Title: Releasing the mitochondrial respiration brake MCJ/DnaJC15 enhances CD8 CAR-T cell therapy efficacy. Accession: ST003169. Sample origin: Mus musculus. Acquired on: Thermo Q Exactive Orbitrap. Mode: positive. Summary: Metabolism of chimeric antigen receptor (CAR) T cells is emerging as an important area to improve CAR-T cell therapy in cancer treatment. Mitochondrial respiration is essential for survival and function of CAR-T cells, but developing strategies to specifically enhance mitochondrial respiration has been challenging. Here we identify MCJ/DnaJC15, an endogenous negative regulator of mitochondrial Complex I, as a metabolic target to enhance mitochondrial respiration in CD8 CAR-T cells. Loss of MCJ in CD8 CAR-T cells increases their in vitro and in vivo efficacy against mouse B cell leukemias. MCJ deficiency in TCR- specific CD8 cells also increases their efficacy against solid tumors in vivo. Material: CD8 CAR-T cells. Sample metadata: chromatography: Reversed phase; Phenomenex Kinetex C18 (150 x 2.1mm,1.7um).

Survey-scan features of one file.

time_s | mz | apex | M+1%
228 | 361.167 | 2.7e5 | -
228 | 145.981 | 2.7e5 | -
228 | 144.957 | 2.7e5 | -
228 | 121.069 | 2.6e5 | -
228 | 152.047 | 2.5e5 | -
228 | 327.919 | 2.1e5 | -
228 | 134.032 | 2.1e5 | -
228 | 121.023 | 2.1e5 | -
228 | 568.676 | 2.0e5 | -
228 | 169.046 | 2.0e5 | -
228 | 823.535 | 1.9e5 | -
228 | 133.030 | 1.9e5 | -
228 | 210.013 | 1.7e5 | -
228 | 476.739 | 1.5e5 | -
228 | 110.519 | 1.3e6 | -
228 | 271.917 | 1.3e6 | -
228 | 406.748 | 1.2e6 | 63
228 | 407.756 | 1.1e6 | 36
228 | 82.022 | 1.0e6 | -
228 | 152.995 | 1.0e6 | -
228 | 423.770 | 1.0e6 | 30
228 | 430.748 | 9.8e5 | 45
228 | 123.049 | 9.4e5 | -
228 | 398.762 | 9.1e5 | 80
228 | 153.993 | 8.6e5 | -
228 | 112.967 | 6.6e5 | -
228 | 411.740 | 6.5e5 | 57
228 | 143.997 | 5.5e5 | -
228 | 104.031 | 5.5e5 | -
228 | 155.991 | 5.4e5 | -
228 | 154.486 | 5.0e5 | -
228 | 403.754 | 4.9e5 | 52
228 | 412.777 | 4.8e5 | -
228 | 134.530 | 4.3e5 | -
228 | 371.265 | 4.2e5 | 37
228 | 413.738 | 4.0e5 | -
228 | 131.022 | 3.7e5 | -
228 | 108.518 | 3.4e5 | -
228 | 137.988 | 3.3e5 | -
228 | 130.035 | 2.8e5 | -
228 | 504.240 | 2.7e5 | -
228 | 131.023 | 2.5e5 | -
228 | 124.964 | 2.5e5 | -
228 | 84.081 | 2.5e5 | -
228 | 183.982 | 2.3e5 | -
228 | 405.751 | 2.2e5 | -
228 | 200.000 | 2.1e5 | -
228 | 230.890 | 2.1e5 | -
228 | 415.261 | 1.9e5 | -
228 | 129.536 | 1.8e5 | -
228 | 305.900 | 1.6e5 | -
228 | 431.258 | 1.4e5 | -
228 | 97.515 | 1.2e6 | -
228 | 431.756 | 9.1e5 | -
228 | 524.371 | 9.1e5 | -
228 | 131.974 | 6.6e5 | -
228 | 417.750 | 6.4e5 | -
228 | 183.986 | 5.5e5 | -
228 | 491.713 | 5.1e5 | -
228 | 139.018 | 4.9e5 | -
228 | 810.031 | 4.4e5 | -
228 | 391.778 | 4.3e5 | -
228 | 131.035 | 4.0e5 | -
228 | 420.764 | 3.7e5 | 79
228 | 422.743 | 3.1e5 | -
228 | 196.994 | 3.1e5 | -
228 | 142.959 | 2.6e5 | -
228 | 801.544 | 2.5e5 | -
228 | 359.167 | 2.3e5 | -
228 | 393.740 | 2.3e5 | -
228 | 321.160 | 2.1e5 | -
228 | 313.929 | 1.6e5 | -
228 | 385.754 | 1.5e5 | -
229 | 202.078 | 1.3e6 | -
229 | 111.969 | 6.2e5 | -
229 | 415.743 | 5.0e5 | -
229 | 102.533 | 4.2e5 | -
229 | 196.017 | 3.2e5 | -
229 | 97.992 | 2.8e5 | -
229 | 399.740 | 2.7e5 | -
229 | 119.029 | 2.5e5 | -
229 | 79.018 | 2.3e5 | -
229 | 129.525 | 2.0e5 | -
229 | 172.006 | 1.9e5 | -
229 | 412.759 | 1.9e5 | -
229 | 169.977 | 1.8e5 | -
229 | 788.544 | 1.8e5 | -
229 | 467.779 | 1.7e5 | -
229 | 131.055 | 1.6e5 | -
229 | 343.286 | 1.1e6 | -
229 | 343.787 | 7.8e5 | -
229 | 108.023 | 4.8e5 | -
229 | 90.005 | 4.0e5 | -
229 | 119.514 | 2.6e5 | -
229 | 352.793 | 2.2e5 | -
229 | 573.998 | 2.1e5 | -
229 | 413.780 | 1.4e5 | -
229 | 112.528 | 3.3e5 | -
229 | 117.024 | 2.7e5 | -
229 | 80.037 | 2.0e5 | -
229 | 115.527 | 1.6e5 | -
229 | 484.220 | 1.6e5 | -
229 | 522.356 | 1.4e5 | -
229 | 439.261 | 1.3e5 | -
229 | 237.020 | 1.2e5 | -
230 | 99.014 | 1.3e6 | -
230 | 137.037 | 4.5e5 | -
230 | 105.016 | 3.6e5 | -
230 | 525.375 | 2.7e5 | -
230 | 165.983 | 2.7e5 | -
230 | 168.999 | 2.4e5 | -
230 | 125.530 | 2.4e5 | -
230 | 446.267 | 1.5e5 | -
230 | 330.675 | 1.2e5 | -
230 | 181.995 | 1.1e5 | -
230 | 195.102 | 1.1e5 | -
230 | 166.004 | 1.0e5 | -
230 | 352.291 | 3.7e5 | -
230 | 140.951 | 2.3e5 | -
230 | 425.252 | 2.1e5 | -
230 | 438.758 | 1.1e5 | -
230 | 423.244 | 9.7e4 | -
230 | 757.557 | 8.5e4 | -
230 | 150.996 | 2.5e5 | -
230 | 249.944 | 1.2e5 | -
230 | 178.991 | 4.7e5 | -
230 | 496.340 | 3.1e5 | -
230 | 181.996 | 3.0e5 | -
230 | 125.964 | 2.5e5 | -
230 | 172.991 | 2.0e5 | -
230 | 182.990 | 1.1e5 | -
230 | 357.301 | 8.6e4 | -
230 | 152.477 | 8.0e4 | -
231 | 193.504 | 3.0e5 | -
231 | 296.146 | 1.1e5 | -
231 | 251.939 | 1.1e5 | -
231 | 201.975 | 1.0e5 | -
231 | 108.518 | 6.6e4 | -
231 | 566.304 | 1.1e5 | -
231 | 105.520 | 9.7e4 | -
231 | 154.986 | 9.6e4 | -
231 | 193.999 | 7.3e4 | -
231 | 445.766 | 2.5e5 | -
231 | 458.774 | 1.1e5 | 77
231 | 318.887 | 1.0e5 | -
231 | 113.020 | 6.6e4 | -
232 | 459.782 | 3.1e5 | 65
232 | 306.857 | 8.4e4 | -
232 | 201.991 | 7.1e4 | -
232 | 131.904 | 5.8e4 | -
232 | 115.522 | 5.2e4 | -
232 | 199.029 | 1.2e6 | 10
232 | 107.020 | 8.8e4 | -
232 | 183.022 | 6.2e4 | -
232 | 115.964 | 1.1e6 | -
232 | 130.522 | 1.0e6 | -
232 | 201.976 | 1.6e5 | -
232 | 88.076 | 1.1e5 | -
232 | 199.975 | 1.0e5 | -
232 | 154.994 | 9.8e4 | -
232 | 182.990 | 8.3e4 | -
232 | 497.344 | 7.7e4 | -
232 | 98.016 | 6.6e4 | -
232 | 152.071 | 5.6e4 | -
233 | 154.994 | 1.7e5 | -
233 | 452.774 | 1.3e5 | -
233 | 286.906 | 1.2e5 | -
233 | 98.015 | 6.9e4 | -
233 | 175.492 | 6.2e4 | -
233 | 325.921 | 6.0e4 | -
233 | 77.999 | 5.1e5 | -
233 | 275.938 | 1.6e5 | -
233 | 254.915 | 7.1e4 | -
233 | 156.966 | 4.4e4 | -
233 | 125.038 | 4.0e4 | -
233 | 91.505 | 1.2e6 | -
233 | 138.480 | 1.2e5 | -
233 | 193.989 | 8.9e4 | -
233 | 231.971 | 6.5e4 | -
233 | 203.971 | 6.3e4 | -
233 | 169.046 | 4.8e4 | -
233 | 259.894 | 1.7e5 | -
233 | 117.026 | 9.5e4 | -
233 | 201.976 | 9.3e4 | -
233 | 239.889 | 7.5e4 | -
233 | 348.070 | 6.1e4 | -
233 | 96.961 | 6.1e4 | -
234 | 284.911 | 3.6e5 | -
234 | 266.938 | 2.7e5 | -
234 | 110.523 | 1.1e5 | -
234 | 128.071 | 5.9e4 | -
234 | 249.913 | 5.3e4 | -
234 | 280.915 | 2.1e5 | -
234 | 94.547 | 1.7e5 | -
234 | 354.841 | 1.2e5 | -
234 | 250.960 | 9.1e4 | -
234 | 468.281 | 5.3e4 | -
234 | 243.922 | 4.2e4 | -
234 | 113.517 | 2.4e5 | -
234 | 114.517 | 1.4e5 | -
234 | 128.904 | 4.4e4 | -
234 | 91.505 | 7.7e5 | -
234 | 283.910 | 2.0e5 | -
234 | 257.928 | 1.5e5 | -
234 | 242.884 | 8.9e4 | -
234 | 179.991 | 5.3e4 | -
234 | 158.096 | 5.1e4 | -
235 | 241.884 | 5.6e5 | -
235 | 174.953 | 2.5e5 | -
235 | 174.957 | 1.7e5 | -
235 | 131.035 | 1.1e5 | -
235 | 357.281 | 1.9e5 | -
235 | 225.911 | 1.5e5 | -
235 | 331.598 | 1.2e5 | -
235 | 199.975 | 6.0e4 | -
235 | 125.003 | 3.9e4 | -
235 | 172.956 | 7.7e5 | -
235 | 307.511 | 1.1e5 | -
235 | 119.029 | 1.0e5 | -
235 | 273.097 | 5.8e4 | -
235 | 121.065 | 4.4e4 | -
236 | 68.993 | 7.1e5 | -
236 | 154.994 | 1.1e5 | -
236 | 329.930 | 8.5e4 | -
236 | 158.006 | 8.3e4 | -
236 | 213.983 | 7.9e4 | -
236 | 286.997 | 7.8e4 | -
236 | 364.953 | 6.1e4 | -
236 | 120.526 | 5.8e4 | -
236 | 94.547 | 1.6e5 | -
236 | 112.021 | 1.1e5 | -
236 | 361.616 | 9.5e4 | -
236 | 238.943 | 7.0e4 | -
236 | 346.933 | 6.6e4 | -
236 | 174.034 | 6.3e4 | -
236 | 170.961 | 5.8e4 | -
236 | 318.887 | 4.5e4 | -
236 | 99.014 | 6.9e5 | -
236 | 349.609 | 2.4e5 | -
236 | 120.026 | 6.6e4 | -
236 | 116.976 | 6.2e4 | -
236 | 132.102 | 5.9e4 | -
237 | 337.602 | 3.1e5 | -
237 | 339.270 | 5.7e4 | -
237 | 343.605 | 2.8e5 | -
237 | 846.510 | 2.1e5 | 36
237 | 911.548 | 1.4e5 | -
237 | 229.933 | 6.2e4 | -
237 | 258.887 | 6.1e4 | -
237 | 911.317 | 1.9e5 | -
237 | 911.625 | 1.8e5 | -
237 | 912.778 | 1.4e5 | -
237 | 846.151 | 1.2e5 | -
237 | 911.162 | 1.0e5 | -
237 | 323.926 | 4.9e4 | -
237 | 93.004 | 2.0e5 | -
237 | 351.277 | 1.9e5 | -
237 | 911.239 | 8.8e4 | -
237 | 116.962 | 6.4e4 | -
237 | 335.933 | 6.2e4 | -
237 | 714.893 | 5.6e4 | -
237 | 111.541 | 4.6e4 | -
238 | 156.991 | 6.9e5 | -
238 | 369.288 | 1.7e5 | -
238 | 345.274 | 1.3e5 | -
238 | 119.029 | 1.0e5 | -
238 | 94.003 | 9.1e4 | -
238 | 740.822 | 7.8e4 | -
238 | 710.508 | 6.9e4 | -
238 | 352.937 | 6.6e4 | -
238 | 363.284 | 1.4e5 | -
238 | 577.967 | 9.6e4 | -
238 | 789.875 | 8.6e4 | -
238 | 83.039 | 8.3e4 | -
238 | 797.415 | 8.1e4 | -
238 | 913.776 | 6.1e4 | -
238 | 747.470 | 4.9e4 | -
238 | 185.023 | 4.1e4 | -
238 | 846.581 | 1.5e5 | -
238 | 911.394 | 1.5e5 | -
238 | 846.223 | 1.5e5 | -
238 | 740.633 | 7.8e4 | -
238 | 846.437 | 1.6e5 | -
238 | 790.009 | 1.3e5 | -
238 | 790.142 | 1.2e5 | -
238 | 249.944 | 4.9e4 | -
239 | 790.210 | 1.6e5 | -
239 | 740.758 | 1.1e5 | -
239 | 790.075 | 9.8e4 | 80
239 | 648.344 | 5.7e4 | -
239 | 376.960 | 4.6e4 | -
239 | 911.548 | 1.3e5 | 64
239 | 847.865 | 7.2e4 | -
239 | 846.796 | 7.1e4 | -
239 | 789.941 | 1.0e5 | -
239 | 339.270 | 5.7e4 | -
240 | 846.294 | 2.2e5 | -
240 | 912.932 | 9.3e4 | -
240 | 131.022 | 6.8e4 | -
240 | 779.521 | 4.9e4 | -
240 | 740.695 | 4.8e4 | -
240 | 710.365 | 2.0e5 | -
240 | 621.569 | 2.0e5 | -
240 | 621.319 | 1.2e5 | -
240 | 621.695 | 9.1e4 | -
240 | 827.755 | 7.5e4 | -
240 | 911.470 | 1.4e5 | -
240 | 779.702 | 7.3e4 | -
240 | 98.016 | 4.7e4 | -
240 | 113.966 | 3.9e4 | -
240 | 709.935 | 2.9e5 | -
240 | 846.366 | 1.5e5 | -
240 | 714.728 | 7.6e4 | -
240 | 158.007 | 4.1e4 | -
241 | 828.591 | 9.1e4 | -
241 | 107.020 | 5.8e4 | -
241 | 90.028 | 4.9e4 | -
241 | 201.991 | 4.5e4 | -
241 | 81.520 | 1.2e5 | -
241 | 621.193 | 1.2e5 | -
241 | 138.480 | 4.9e4 | -
241 | 375.291 | 4.6e4 | -
241 | 848.507 | 4.4e4 | -
241 | 318.887 | 4.0e4 | -
241 | 171.034 | 2.3e5 | -
241 | 117.025 | 5.0e4 | -
241 | 80.037 | 4.0e4 | -
241 | 714.560 | 1.1e5 | -
241 | 706.227 | 8.1e4 | -
241 | 168.999 | 5.0e4 | -
241 | 125.003 | 4.2e4 | -
242 | 84.960 | 6.4e4 | -
242 | 325.921 | 4.8e4 | -
242 | 621.069 | 4.7e4 | -
242 | 111.541 | 4.6e4 | -
242 | 140.951 | 4.4e4 | -
242 | 325.595 | 4.3e4 | -
242 | 621.444 | 1.4e5 | -
242 | 747.637 | 9.7e4 | -
242 | 194.966 | 5.6e4 | -
242 | 196.994 | 5.2e4 | -
242 | 133.975 | 4.8e4 | -
242 | 160.007 | 4.7e4 | -
242 | 97.969 | 4.2e4 | -
242 | 172.133 | 3.9e4 | -
242 | 186.956 | 1.0e6 | -
242 | 779.611 | 7.2e4 | -
242 | 155.987 | 4.0e4 | -
243 | 828.090 | 1.8e5 | 80
243 | 710.508 | 1.1e5 | -
243 | 382.963 | 5.5e4 | -
243 | 124.040 | 4.2e4 | -
243 | 710.221 | 2.2e5 | -
243 | 815.603 | 5.2e4 | -
243 | 710.078 | 3.4e5 | -
243 | 181.988 | 9.2e4 | -
243 | 185.989 | 4.6e4 | -
243 | 931.582 | 4.2e4 | -
243 | 154.486 | 4.2e4 | -
244 | 828.257 | 1.8e5 | -
244 | 323.926 | 4.5e4 | -
244 | 269.248 | 4.3e4 | -
244 | 119.957 | 4.3e4 | -
244 | 130.492 | 4.1e4 | -
244 | 119.514 | 4.1e4 | -
244 | 100.040 | 3.9e4 | -
244 | 709.792 | 2.2e5 | -
244 | 74.060 | 6.1e4 | -
244 | 286.997 | 3.9e4 | -
244 | 113.071 | 4.4e4 | -
244 | 709.649 | 1.5e5 | -
244 | 138.480 | 5.6e4 | -
244 | 125.530 | 4.6e4 | -
245 | 161.050 | 1.3e5 | -
245 | 706.083 | 7.7e4 | -
245 | 331.885 | 4.9e4 | -
245 | 705.940 | 7.2e4 | -
245 | 354.932 | 4.3e4 | -
245 | 99.512 | 1.3e6 | -
245 | 158.964 | 1.3e5 | -
245 | 80.037 | 4.4e4 | -
245 | 204.089 | 3.8e4 | -
246 | 828.758 | 7.0e4 | -
246 | 184.485 | 4.6e4 | -
246 | 321.987 | 8.2e4 | -
246 | 706.370 | 7.1e4 | -
246 | 115.964 | 4.3e5 | -
246 | 827.923 | 1.4e5 | -
246 | 621.194 | 1.1e5 | -
247 | 621.820 | 6.0e4 | -
247 | 346.933 | 5.7e4 | -
247 | 306.892 | 4.6e4 | -
247 | 68.993 | 4.2e5 | -
247 | 158.957 | 8.7e4 | -
247 | 184.986 | 4.9e5 | -
247 | 138.991 | 4.2e4 | -
247 | 181.988 | 9.4e4 | -
247 | 131.011 | 3.9e4 | -
248 | 99.014 | 6.4e5 | -
248 | 160.960 | 6.2e4 | -
